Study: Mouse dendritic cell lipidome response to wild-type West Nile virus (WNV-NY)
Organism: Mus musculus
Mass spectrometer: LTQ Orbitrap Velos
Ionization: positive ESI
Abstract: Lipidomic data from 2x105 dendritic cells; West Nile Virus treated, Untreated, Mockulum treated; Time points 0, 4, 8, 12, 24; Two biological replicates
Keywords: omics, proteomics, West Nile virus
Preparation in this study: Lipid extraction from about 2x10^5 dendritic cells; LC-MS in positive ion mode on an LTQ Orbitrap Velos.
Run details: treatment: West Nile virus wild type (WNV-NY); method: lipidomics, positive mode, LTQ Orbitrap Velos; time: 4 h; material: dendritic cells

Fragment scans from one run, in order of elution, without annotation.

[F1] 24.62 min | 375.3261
low (≤ 4 %): 364.837 | mid (4–15 %): 109.103,155.108 | high (15–50 %): 263.050 | top (> 50 %): 319.112

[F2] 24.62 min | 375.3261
mid (4–15 %): 134.988,171.077,125.040,173.148,107.135,109.141,170.156,357.304,153.166,97.083,111.033 | high (15–50 %): 216.202,155.117,217.182,142.111 | top (> 50 %): 319.075,188.054,172.084

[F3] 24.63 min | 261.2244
low (≤ 4 %): 159.138,233.283,175.091,215.100,145.040,133.124,153.076,244.033 | mid (4–15 %): 163.085,149.045,135.051,161.088,177.115,173.082,187.164,121.065,147.051 | top (> 50 %): 243.171

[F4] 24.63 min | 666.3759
low (≤ 4 %): 215.145,223.055 | mid (4–15 %): 335.181,279.117,453.128,271.208,433.159 | high (15–50 %): 509.191,565.254 | top (> 50 %): 621.317

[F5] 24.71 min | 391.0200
low (≤ 4 %): 306.957,226.989 | mid (4–15 %): 245.000,165.033,324.967 | high (15–50 %): 117.011,361.004,147.022 | top (> 50 %): 391.015

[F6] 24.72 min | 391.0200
mid (4–15 %): 306.926,244.940,146.947,279.179,373.242 | high (15–50 %): 324.945 | top (> 50 %): 360.983

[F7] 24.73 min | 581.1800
low (≤ 4 %): 469.122,434.161,147.022,280.121,281.123,279.117 | mid (4–15 %): 119.015,393.091,435.165,337.027 | high (15–50 %): 551.169,525.185,118.015 | top (> 50 %): 117.011

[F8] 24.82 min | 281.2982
mid (4–15 %): 235.298,97.135,153.142,155.107,193.194,207.205,253.220,249.228,165.164,156.834,137.132,150.099,225.230,180.159 | high (15–50 %): 246.233,245.209 | top (> 50 %): 263.193,264.285

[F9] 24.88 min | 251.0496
low (≤ 4 %): 99.042,207.245,153.137,193.166,113.112,139.120,169.133 | mid (4–15 %): 191.235,163.191,181.182,137.164 | high (15–50 %): 175.134 | top (> 50 %): 233.247

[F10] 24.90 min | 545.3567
mid (4–15 %): 105.111,146.984,306.822,430.490,473.000,141.080,302.901,96.966,170.086,274.064,373.319 | high (15–50 %): 485.266 | top (> 50 %): 486.273,104.108

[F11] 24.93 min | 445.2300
low (≤ 4 %): 426.456,161.194,207.023 | mid (4–15 %): 429.082,281.052,109.053,154.963,239.946,389.145,428.281,399.400 | high (15–50 %): 224.984,337.196,427.297,175.054 | top (> 50 %): 239.017

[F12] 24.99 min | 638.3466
low (≤ 4 %): 337.027,470.125 | mid (4–15 %): 393.091,525.185,394.094 | high (15–50 %): 526.189,581.249 | top (> 50 %): 582.252

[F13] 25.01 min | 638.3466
low (≤ 4 %): 526.204 | mid (4–15 %): 621.262 | high (15–50 %): 581.313 | top (> 50 %): 582.278

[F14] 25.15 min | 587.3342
low (≤ 4 %): 303.256,292.174 | mid (4–15 %): 524.108,480.731,489.397,578.894,338.698,335.236,567.703,457.272 | high (15–50 %): 531.141,570.455,341.369,511.288,340.246,500.376 | top (> 50 %): 529.385,569.366

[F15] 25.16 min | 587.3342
mid (4–15 %): 531.156,339.292,500.406,568.577,529.868,424.478,578.586,310.241,515.471,562.816,459.905 | high (15–50 %): 340.259,341.343,511.364,480.864,570.410 | top (> 50 %): 529.250,569.477

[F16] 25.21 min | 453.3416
mid (4–15 %): 408.322,151.032,398.081,205.128,436.288,389.297,259.190,301.216,193.103,215.133,255.255,279.075 | high (15–50 %): 223.008,409.359 | top (> 50 %): 407.345,453.344,435.315,397.069

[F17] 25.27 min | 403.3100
low (≤ 4 %): 203.180,183.796,131.165,159.197,355.433,97.066,229.124 | mid (4–15 %): 284.269,279.139,123.118,109.102,95.087,161.061,135.119,177.165,357.281,283.269 | top (> 50 %): 265.125

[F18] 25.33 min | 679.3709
mid (4–15 %): 309.135,332.406,607.272,564.717,647.433,507.421,575.603,472.247,597.344 | high (15–50 %): 661.365,662.611,634.041,282.169,578.220,382.205,667.562,313.882 | top (> 50 %): 623.278

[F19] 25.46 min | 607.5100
mid (4–15 %): 361.286,336.184,108.086,495.271,157.124,280.121,99.081,273.217,279.116,335.180,291.218,337.186,551.329 | high (15–50 %): 115.077,233.177,438.333 | top (> 50 %): 117.092,175.135

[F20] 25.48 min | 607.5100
low (≤ 4 %): 349.337,438.364,241.758,328.707,561.288,357.824,570.197,407.271 | mid (4–15 %): 589.479,551.394,233.177,361.319,175.127,291.187,270.903,415.688 | high (15–50 %): 590.552 | top (> 50 %): 598.949

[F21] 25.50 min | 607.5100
low (≤ 4 %): 349.260,502.863 | mid (4–15 %): 589.629,599.617,299.691,591.091,551.317,233.180,361.278,438.302,175.094,291.243,357.791,407.339,444.918,386.747 | high (15–50 %): 590.478 | top (> 50 %): 598.925

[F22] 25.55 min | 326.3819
low (≤ 4 %): 294.341,253.261,179.208,267.264,251.051,193.209,197.206,296.360 | mid (4–15 %): 273.265,207.218,211.181,183.156,195.180,213.190,221.219 | high (15–50 %): 308.281 | top (> 50 %): 309.323,291.337

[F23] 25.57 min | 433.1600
low (≤ 4 %): 271.174,159.156,398.486,378.151,227.050 | mid (4–15 %): 245.012,223.120,215.120,415.380,416.379 | high (15–50 %): 321.031,279.127,335.183 | top (> 50 %): 377.120

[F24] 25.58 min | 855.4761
low (≤ 4 %): 452.091,147.082 | high (15–50 %): 163.113,614.196,107.050,219.176,402.111 | top (> 50 %): 508.153,273.091

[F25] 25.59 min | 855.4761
low (≤ 4 %): 724.797,782.291 | mid (4–15 %): 482.105,727.059 | high (15–50 %): 614.186 | top (> 50 %): 726.280,670.255

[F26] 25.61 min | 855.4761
low (≤ 4 %): 671.072 | mid (4–15 %): 482.059,726.968 | high (15–50 %): 614.192 | top (> 50 %): 726.195,670.173

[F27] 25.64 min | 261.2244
low (≤ 4 %): 153.187,145.131,109.126 | mid (4–15 %): 149.126,177.151,135.072,173.171,161.146,159.099,187.164,121.102,233.235,147.158,201.161 | high (15–50 %): 163.120 | top (> 50 %): 243.207

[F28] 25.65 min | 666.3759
low (≤ 4 %): 223.054,215.145 | mid (4–15 %): 335.180,279.117,271.208,453.128,433.158 | high (15–50 %): 509.190,565.254 | top (> 50 %): 621.317

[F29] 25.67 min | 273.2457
mid (4–15 %): 199.150,215.180,189.165 | high (15–50 %): 217.160,95.087,133.103,179.109,121.066,147.119,255.175,161.134,109.102,165.129,175.150,245.229,255.080 | top (> 50 %): 241.065,255.213

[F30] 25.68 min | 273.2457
mid (4–15 %): 175.144,173.159,177.227,231.097,121.159,131.101,256.166,149.142,147.167,179.146,133.083,161.123 | high (15–50 %): 217.213,245.256,201.151,241.153,203.228 | top (> 50 %): 255.201

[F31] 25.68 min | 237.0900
low (≤ 4 %): 152.991 | mid (4–15 %): 134.980,219.213 | top (> 50 %): 116.969,195.038

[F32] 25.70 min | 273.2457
low (≤ 4 %): 131.019,213.160,183.223 | mid (4–15 %): 189.175,149.147,199.239,231.290,147.073,161.188,159.190,177.166,203.238,165.190,215.111,191.197 | high (15–50 %): 217.152,241.084 | top (> 50 %): 255.292

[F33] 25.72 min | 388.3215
low (≤ 4 %): 279.244,206.960,331.222,361.227,325.338,314.322,302.229 | mid (4–15 %): 332.228,259.042,329.282,343.316,372.145,268.337,353.350,333.347,369.435 | high (15–50 %): 370.304 | top (> 50 %): 371.166

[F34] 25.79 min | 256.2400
mid (4–15 %): 184.180,201.186,95.086,117.861 | high (15–50 %): 202.190 | top (> 50 %): 256.239

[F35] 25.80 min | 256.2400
low (≤ 4 %): 110.135,163.181,203.008 | mid (4–15 %): 183.165,238.205,239.244,55.061,221.252,182.159,164.165,181.166,200.252 | high (15–50 %): 184.176 | top (> 50 %): 202.150,201.177

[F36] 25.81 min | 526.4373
low (≤ 4 %): 240.053,283.178,381.363,239.151 | mid (4–15 %): 470.126,171.159,340.308,327.205,239.050,469.123 | high (15–50 %): 339.305,177.114 | top (> 50 %): 133.087,170.156

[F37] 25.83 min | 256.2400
low (≤ 4 %): 181.188,109.106 | mid (4–15 %): 238.205,183.161,239.187,55.041,221.249,202.830,182.156,164.163 | high (15–50 %): 184.132 | top (> 50 %): 202.126,201.147

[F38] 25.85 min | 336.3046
mid (4–15 %): 280.188,226.131,300.189,234.208,281.221,252.259,224.226,97.123,272.316,198.123,149.184,163.041,294.281,151.104,305.210 | high (15–50 %): 301.263 | top (> 50 %): 319.230,318.357

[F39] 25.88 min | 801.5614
low (≤ 4 %): 782.899,616.298,560.340,219.863 | mid (4–15 %): 728.338,203.111 | high (15–50 %): 784.359 | top (> 50 %): 219.110

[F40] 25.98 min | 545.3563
low (≤ 4 %): 254.254,463.386 | mid (4–15 %): 482.547,485.410,510.539,292.305,283.306,473.550,486.351,501.411,516.360,317.283,503.421,500.363,529.352 | top (> 50 %): 489.175,527.266,528.438

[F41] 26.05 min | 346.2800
mid (4–15 %): 215.158,163.136,175.188,201.114,121.059,135.140,233.252,189.170,203.236,147.079,169.168,293.332,209.134,311.334,187.182 | high (15–50 %): 328.319 | top (> 50 %): 330.295,329.276

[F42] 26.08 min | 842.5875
high (15–50 %): 807.494,833.597,311.353,797.345,523.559,283.312,586.726,796.663,587.762,821.315,723.770,428.060,713.396 | top (> 50 %): 825.452,824.599,779.722,784.588,787.654

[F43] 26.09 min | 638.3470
low (≤ 4 %): 337.026 | mid (4–15 %): 581.249,525.185,393.091,394.094 | high (15–50 %): 526.189 | top (> 50 %): 582.252

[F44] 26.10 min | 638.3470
low (≤ 4 %): 526.263,583.196 | mid (4–15 %): 621.341 | high (15–50 %): 581.300 | top (> 50 %): 582.276

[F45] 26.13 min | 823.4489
low (≤ 4 %): 549.527,750.268,550.523,692.888,544.298 | mid (4–15 %): 582.102,551.647 | high (15–50 %): 638.139,219.079 | top (> 50 %): 694.225

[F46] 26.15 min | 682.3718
low (≤ 4 %): 567.128,103.916,232.824,278.348,339.206,121.895,655.648,610.751 | mid (4–15 %): 637.310,245.126,337.026 | high (15–50 %): 525.184,393.090 | top (> 50 %): 581.248

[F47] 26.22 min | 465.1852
low (≤ 4 %): 447.334 | high (15–50 %): 409.141,213.034 | top (> 50 %): 259.017

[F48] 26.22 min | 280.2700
low (≤ 4 %): 95.087,109.102,149.134,97.102,123.118,165.166,128.108,179.181,142.124,121.102,114.093,151.150,135.118,163.150,147.118 | high (15–50 %): 263.240,245.229 | top (> 50 %): 280.267

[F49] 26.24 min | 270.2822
low (≤ 4 %): 224.178,214.141,158.866,237.282 | mid (4–15 %): 253.257,172.013,220.277 | high (15–50 %): 252.227 | top (> 50 %): 158.125

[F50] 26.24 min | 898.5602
high (15–50 %): 109.102,121.102,243.213,135.118,279.117,453.127,123.118,223.054,149.134,107.087,898.561,163.150,173.134,369.186,93.071 | top (> 50 %): 261.224,509.190,95.087

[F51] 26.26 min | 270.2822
low (≤ 4 %): 214.231,253.186,220.226,185.227,164.096,186.086,216.267,109.058 | mid (4–15 %): 234.251,238.260,233.214,251.204 | high (15–50 %): 252.189 | top (> 50 %): 158.110

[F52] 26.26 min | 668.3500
low (≤ 4 %): 280.120 | mid (4–15 %): 166.096,622.320,235.172,567.261,612.261,236.176,433.160,377.097,279.118,378.097,179.109,387.196,337.186 | high (15–50 %): 165.093,511.197,510.195 | top (> 50 %): 623.324

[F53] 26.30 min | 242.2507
high (15–50 %): 186.237,206.241,130.171,147.060,100.046 | top (> 50 %): 233.149,172.224,210.194

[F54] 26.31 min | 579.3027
low (≤ 4 %): 279.194,497.065,561.429,560.732 | mid (4–15 %): 433.115,521.274,335.205 | high (15–50 %): 523.191,465.133 | top (> 50 %): 549.165

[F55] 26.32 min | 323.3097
mid (4–15 %): 191.166,249.215,221.205,151.165,295.234,279.231,211.161,235.282,277.212,233.051,205.222,261.291,269.220,111.133 | high (15–50 %): 287.320,267.260 | top (> 50 %): 305.246,278.218

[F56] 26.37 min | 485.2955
low (≤ 4 %): 151.019,279.123,315.153,105.090,153.007,429.265 | mid (4–15 %): 169.056,147.033,467.414,335.200,187.042,139.013,285.189,303.262,243.093 | high (15–50 %): 351.154,333.178 | top (> 50 %): 133.045

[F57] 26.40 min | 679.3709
mid (4–15 %): 529.020,370.008,400.264 | high (15–50 %): 320.263,647.380,623.266,220.065,621.696,522.346,508.445,622.321,589.411,327.094,616.231,342.272,503.696 | top (> 50 %): 662.372,661.289

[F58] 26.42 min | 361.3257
mid (4–15 %): 240.234,305.202,344.302,241.203,325.327,287.164,315.333,291.176,277.280,329.246,269.281,235.285 | high (15–50 %): 333.294,119.014 | top (> 50 %): 345.322,343.366

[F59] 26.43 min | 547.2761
mid (4–15 %): 489.258,407.257,490.212,431.345,435.220,361.186,471.396,528.639,414.750,372.273,484.456,497.265 | high (15–50 %): 530.515,519.451,463.341,487.389 | top (> 50 %): 529.668,491.280

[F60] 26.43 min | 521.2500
low (≤ 4 %): 259.016,213.054,95.086 | mid (4–15 %): 165.033,184.075,215.085,409.122 | high (15–50 %): 521.248,271.149 | top (> 50 %): 195.044,465.185

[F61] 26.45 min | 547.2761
low (≤ 4 %): 463.326,473.265,399.381 | mid (4–15 %): 490.270,487.292,519.398,489.379,515.174,502.164,447.351,295.202,531.516,511.546,471.306,403.407 | high (15–50 %): 529.617,530.492 | top (> 50 %): 491.238

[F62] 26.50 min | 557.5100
mid (4–15 %): 434.845,263.311,243.245,460.525,502.273,298.205,363.196,529.223,376.394,485.168 | high (15–50 %): 501.185,539.558,280.337,261.167,522.551,523.588 | top (> 50 %): 540.566,278.181

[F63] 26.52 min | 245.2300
mid (4–15 %): 177.129,109.081,95.089,151.096,137.071 | high (15–50 %): 149.079,133.057,217.123,203.141,121.081,135.077,119.064,123.078 | top (> 50 %): 175.075,161.080,189.126,147.065,163.117

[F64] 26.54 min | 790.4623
low (≤ 4 %): 300.199 | mid (4–15 %): 455.160 | high (15–50 %): 511.166 | top (> 50 %): 302.254

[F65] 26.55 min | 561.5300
low (≤ 4 %): 374.978,529.416,551.745,506.102 | mid (4–15 %): 245.199,544.425,265.253,246.232,263.208,421.827,505.165,247.191,422.439 | high (15–50 %): 543.401,264.279 | top (> 50 %): 281.231,282.254,280.233

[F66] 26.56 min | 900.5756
mid (4–15 %): 279.343,603.719,297.949,511.306,752.718,865.179,277.138,547.154,567.458,856.561 | high (15–50 %): 844.605,601.692,468.717,739.962 | top (> 50 %): 622.442,621.360,623.463,883.831

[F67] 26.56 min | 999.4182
low (≤ 4 %): 941.956,944.037,511.905 | high (15–50 %): 887.304 | top (> 50 %): 943.345,455.152,511.214

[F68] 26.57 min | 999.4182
low (≤ 4 %): 886.645 | mid (4–15 %): 510.600 | high (15–50 %): 887.448,942.777 | top (> 50 %): 455.179,943.430,511.246

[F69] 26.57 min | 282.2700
low (≤ 4 %): 110.106,95.086,223.235,245.229,96.090,122.106,109.102,97.102,126.101,149.131,152.153,163.140,164.152,115.096,143.129 | high (15–50 %): 265.246,247.236 | top (> 50 %): 282.273

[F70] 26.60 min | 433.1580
low (≤ 4 %): 159.040,226.972,378.104 | mid (4–15 %): 215.123,244.974,223.035,271.226 | high (15–50 %): 321.022,279.088,335.175 | top (> 50 %): 377.082

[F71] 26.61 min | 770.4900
mid (4–15 %): 680.308,753.626,738.371,641.468,715.169,493.373 | high (15–50 %): 338.187,752.534,639.520,656.935,489.469,491.337,490.301,435.277,564.287,583.303 | top (> 50 %): 714.213,629.606

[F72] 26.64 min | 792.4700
mid (4–15 %): 511.204,457.182,549.526,774.329,472.109,456.091,455.238,535.575,399.259,495.587,343.127 | high (15–50 %): 512.283,513.268,651.580,304.188,521.407 | top (> 50 %): 303.175,302.199

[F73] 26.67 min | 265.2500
mid (4–15 %): 124.077,122.153,245.177,164.212,191.171,166.189,176.127,209.171,190.163,109.091,123.140,110.120,151.167,135.140,138.128,136.170 | high (15–50 %): 246.242 | top (> 50 %): 247.196

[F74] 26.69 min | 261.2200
low (≤ 4 %): 145.083,215.224,244.024 | mid (4–15 %): 177.132,135.060,187.144,161.085,233.217,173.096,121.149,147.083,159.102,153.121,175.217,201.119 | high (15–50 %): 163.177,149.099 | top (> 50 %): 243.224
